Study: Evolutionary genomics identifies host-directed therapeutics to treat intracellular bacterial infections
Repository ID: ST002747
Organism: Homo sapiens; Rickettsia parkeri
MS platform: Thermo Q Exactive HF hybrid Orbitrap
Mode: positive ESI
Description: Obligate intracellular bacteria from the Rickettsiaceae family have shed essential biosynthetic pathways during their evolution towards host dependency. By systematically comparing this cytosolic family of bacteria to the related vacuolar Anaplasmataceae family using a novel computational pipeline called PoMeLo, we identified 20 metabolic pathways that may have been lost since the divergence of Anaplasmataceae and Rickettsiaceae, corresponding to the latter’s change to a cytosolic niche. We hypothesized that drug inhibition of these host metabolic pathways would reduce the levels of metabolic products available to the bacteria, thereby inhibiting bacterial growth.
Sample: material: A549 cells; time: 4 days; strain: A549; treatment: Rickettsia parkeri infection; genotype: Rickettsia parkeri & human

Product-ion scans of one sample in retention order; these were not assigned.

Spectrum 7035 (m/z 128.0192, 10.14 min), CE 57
- above 33% of base peak: 55.0545, 82.0651, 88.9305, 105.0732

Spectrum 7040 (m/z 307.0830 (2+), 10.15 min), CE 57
- above 33% of base peak: 84.0444, 130.0499
- 8-33%: 56.0496, 58.9950, 76.0214, 76.0393, 85.0394, 177.0324, 231.0427, 355.0723
- below 8%: 55.0180, 55.6616, 74.0060, 80.0493, 116.0161, 131.0450, 133.9774, 138.7757, 140.0166, 140.2693, 142.0321, 162.0220, 179.0490, 185.0382, 211.0706, 223.7074, 224.0523, 235.0197, 243.0439, 257.0758, 267.0539, 275.5665, 298.5686, 307.0817, 359.4846, 409.0849

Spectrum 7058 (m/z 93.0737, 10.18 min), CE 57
- above 33% of base peak: 65.6369, 71.6014

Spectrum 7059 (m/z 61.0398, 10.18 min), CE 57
- above 33% of base peak: 61.0398
- below 8%: 50.9611, 57.7335

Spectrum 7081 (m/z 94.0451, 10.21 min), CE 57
- above 33% of base peak: 71.0291
- 8-33%: 56.8703, 71.1802, 71.5294, 84.9305, 87.4649, 90.2943

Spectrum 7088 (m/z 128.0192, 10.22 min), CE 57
- above 33% of base peak: 82.0653
- 8-33%: 58.4327, 64.9130

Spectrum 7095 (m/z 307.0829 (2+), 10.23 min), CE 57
- above 33% of base peak: 84.0444, 130.0502
- 8-33%: 73.5364, 76.0393, 87.6615, 122.8600, 275.5657, 363.7591, 424.1362

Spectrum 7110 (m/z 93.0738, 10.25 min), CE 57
- above 33% of base peak: 63.3876, 68.3957

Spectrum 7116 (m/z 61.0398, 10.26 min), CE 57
- above 33% of base peak: 61.0398
- below 8%: 53.9008

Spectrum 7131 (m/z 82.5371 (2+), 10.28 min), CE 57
- above 33% of base peak: 71.0292
- 8-33%: 71.5296, 80.0344, 100.0240, 154.6803
- below 8%: 69.0891, 79.3566, 103.2277

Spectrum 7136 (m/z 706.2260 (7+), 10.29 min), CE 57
- above 33% of base peak: 706.2241
- 8-33%: 703.6579, 703.7989, 703.9379, 774.2153, 788.2232, 788.4238, 788.6144, 788.8284, 886.3532, 4710.5796
- below 8%: 657.1831, 691.2106, 697.2255, 774.4157, 2407.8652

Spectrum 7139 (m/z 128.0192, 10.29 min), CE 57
- above 33% of base peak: 55.0546, 71.9271, 82.0651, 112.0817, 118.0351

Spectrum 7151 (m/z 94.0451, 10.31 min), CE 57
- above 33% of base peak: 71.0292
- 8-33%: 66.0965, 80.0343

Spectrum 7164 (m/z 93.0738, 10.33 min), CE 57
- above 33% of base peak: 60.5163, 93.0743

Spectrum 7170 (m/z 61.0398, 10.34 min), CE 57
- above 33% of base peak: 61.0398
- below 8%: 53.8035, 55.9779

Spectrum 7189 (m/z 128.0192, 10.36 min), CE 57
- above 33% of base peak: 82.0651, 118.8840

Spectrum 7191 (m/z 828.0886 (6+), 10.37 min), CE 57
- above 33% of base peak: 828.0854
- below 8%: 773.6443, 808.3915, 810.2493, 810.4115, 810.5831, 810.7480, 810.9109, 815.7548, 820.5819, 820.7439, 824.9218, 825.0800, 825.2524, 825.4136, 825.5803, 826.4286, 873.2950, 897.0573, 972.4937, 2316.9761, 2933.4199

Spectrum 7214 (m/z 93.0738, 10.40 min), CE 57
- above 33% of base peak: 58.8092, 61.5571, 72.5483

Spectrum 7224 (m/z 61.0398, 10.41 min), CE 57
- above 33% of base peak: 61.0398

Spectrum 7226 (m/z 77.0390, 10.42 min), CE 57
- above 33% of base peak: 51.0232, 77.0384
- 8-33%: 50.0154, 53.0388, 67.6479, 69.0103, 69.7593

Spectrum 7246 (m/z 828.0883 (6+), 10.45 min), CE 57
- above 33% of base peak: 828.0850
- below 8%: 516.2007, 547.4484, 666.9189, 810.5777, 810.9144, 820.5922, 820.7577, 824.7507, 824.9158, 825.0862, 825.2526, 825.4134, 935.2778, 993.5073, 4602.7637

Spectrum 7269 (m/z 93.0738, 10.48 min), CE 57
- above 33% of base peak: 50.1368, 82.9998

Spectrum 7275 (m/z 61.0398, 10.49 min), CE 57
- above 33% of base peak: 61.0398

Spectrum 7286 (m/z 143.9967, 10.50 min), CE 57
- above 33% of base peak: 52.7588, 57.9346, 58.3480, 65.2094, 73.0285, 80.6717, 98.0964, 111.5999, 134.7433

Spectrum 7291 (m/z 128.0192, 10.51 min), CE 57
- above 33% of base peak: 55.0545, 82.0649, 86.0596

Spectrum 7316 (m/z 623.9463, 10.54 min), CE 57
- above 33% of base peak: 136.0622, 560.9133, 578.9190
- 8-33%: 88.0676, 97.9300, 309.7984, 362.3704, 462.9953

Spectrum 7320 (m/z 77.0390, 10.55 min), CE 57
- above 33% of base peak: 51.0232, 77.0385
- 8-33%: 50.0153, 53.0387
- below 8%: 50.9501, 59.7368, 67.4793, 73.3692

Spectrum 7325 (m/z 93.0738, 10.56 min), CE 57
- above 33% of base peak: 50.6778, 58.1678, 62.6622, 67.9500

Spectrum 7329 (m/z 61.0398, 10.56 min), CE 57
- above 33% of base peak: 61.0398

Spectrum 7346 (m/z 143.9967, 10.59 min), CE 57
- above 33% of base peak: 56.2269, 66.5863, 98.0593, 126.1025

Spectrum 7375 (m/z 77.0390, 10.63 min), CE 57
- above 33% of base peak: 51.0232, 77.0386
- 8-33%: 50.0153, 53.0387, 57.5395, 59.6116, 64.9562

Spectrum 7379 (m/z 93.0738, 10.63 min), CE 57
- above 33% of base peak: 61.0890, 63.9252, 66.0377, 93.0742

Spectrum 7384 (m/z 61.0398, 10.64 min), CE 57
- above 33% of base peak: 61.0398
- below 8%: 59.3528

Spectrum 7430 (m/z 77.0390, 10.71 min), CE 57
- above 33% of base peak: 51.0232, 77.0384
- 8-33%: 50.0153, 53.0387

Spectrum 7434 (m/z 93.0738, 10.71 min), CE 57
- above 33% of base peak: 50.8588, 52.8374

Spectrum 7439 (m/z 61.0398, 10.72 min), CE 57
- above 33% of base peak: 61.0398
- below 8%: 53.9007, 58.2679

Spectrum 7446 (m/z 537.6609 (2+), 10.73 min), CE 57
- above 33% of base peak: 97.0283, 98.9840, 162.0762, 188.9251, 250.8805, 286.0678, 330.8485, 348.8581, 407.8499, 425.8604, 447.1356
- 8-33%: 77.0721, 79.6299, 83.9911, 84.7881, 86.0596, 237.5948, 255.7779, 268.8904, 563.7313

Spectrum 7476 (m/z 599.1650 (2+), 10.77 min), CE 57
- above 33% of base peak: 86.0600, 96.0443, 98.9842, 109.0282, 124.0159, 127.0389, 134.0597, 162.0760, 243.0264, 268.0579, 286.0687, 447.1356, 487.6117, 509.1329, 571.1274, 732.1931
- 8-33%: 88.2312, 96.7853, 97.0285, 106.0654, 117.7837, 118.4236, 118.4326, 126.0551, 128.4606, 144.0652, 152.0710, 179.3789, 214.5071, 255.9091, 330.1019, 528.0887, 599.1657, 875.1236

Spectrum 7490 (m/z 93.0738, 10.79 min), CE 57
- above 33% of base peak: 51.0072, 53.0640, 58.1490, 58.8643, 63.2500, 83.5213, 93.0739

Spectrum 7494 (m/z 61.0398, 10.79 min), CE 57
- above 33% of base peak: 61.0398
- below 8%: 55.5193, 57.8826, 59.4476
